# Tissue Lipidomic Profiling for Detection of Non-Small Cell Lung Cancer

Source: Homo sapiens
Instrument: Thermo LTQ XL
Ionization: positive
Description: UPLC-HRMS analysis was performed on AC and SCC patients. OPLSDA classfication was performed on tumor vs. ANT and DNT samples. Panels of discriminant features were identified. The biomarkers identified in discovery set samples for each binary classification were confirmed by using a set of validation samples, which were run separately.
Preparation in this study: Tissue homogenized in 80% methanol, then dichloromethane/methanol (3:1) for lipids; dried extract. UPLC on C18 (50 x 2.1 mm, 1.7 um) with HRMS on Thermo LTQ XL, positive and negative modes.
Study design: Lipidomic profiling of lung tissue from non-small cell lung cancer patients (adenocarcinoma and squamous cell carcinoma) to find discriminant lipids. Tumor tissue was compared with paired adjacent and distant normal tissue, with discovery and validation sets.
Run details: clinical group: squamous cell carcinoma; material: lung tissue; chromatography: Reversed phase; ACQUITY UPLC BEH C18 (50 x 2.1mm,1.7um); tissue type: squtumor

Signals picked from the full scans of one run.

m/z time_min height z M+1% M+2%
146.0599 12.18 5.2e5 - - -
662.5134 12.20 1.2e6 - - -
318.3003 12.20 1.2e6 - - -
662.5238 12.20 7.7e5 - - -
767.5414 12.20 7.3e5 - - -
665.6258 12.20 6.7e5 - - -
443.4044 12.20 5.1e5 - - -
671.5598 12.22 2.3e6 - - -
665.4598 12.22 1.2e6 - - -
171.1491 12.22 1.2e6 - - -
595.5294 12.22 1.2e6 - - -
789.5446 12.22 9.7e5 - - -
366.3729 12.22 7.2e5 - - -
627.5892 12.22 7.1e5 - - -
839.5638 12.24 8.0e5 - - -
146.9803 12.24 5.7e5 - - -
693.5425 12.26 6.1e6 1 53 13
361.2733 12.26 4.0e6 1 24 -
619.5177 12.26 1.9e6 - - -
855.6656 12.26 1.6e6 - - -
269.2262 12.26 1.1e6 - - -
899.6695 12.26 7.1e5 - - -
714.6026 12.28 6.3e6 - - -
916.6783 12.28 5.5e6 1 64 -
644.5972 12.28 4.1e6 - - -
287.2366 12.28 2.4e6 1 32 -
280.2634 12.28 1.1e6 - - -
588.5322 12.28 1.0e6 - - -
719.5416 12.28 1.0e6 - - -
619.5853 12.28 9.4e5 - - -
540.5350 12.28 8.4e5 - - -
165.6404 12.28 5.3e5 - - -
681.4834 12.30 2.1e6 - - -
118.0865 12.30 1.9e6 - - -
296.2584 12.30 1.2e6 - - -
352.3210 12.30 1.1e6 - - -
684.5891 12.30 8.1e5 - - -
685.2021 12.30 6.9e5 - - -
339.3450 12.32 7.7e6 - - -
803.6642 12.32 5.2e6 1 49 -
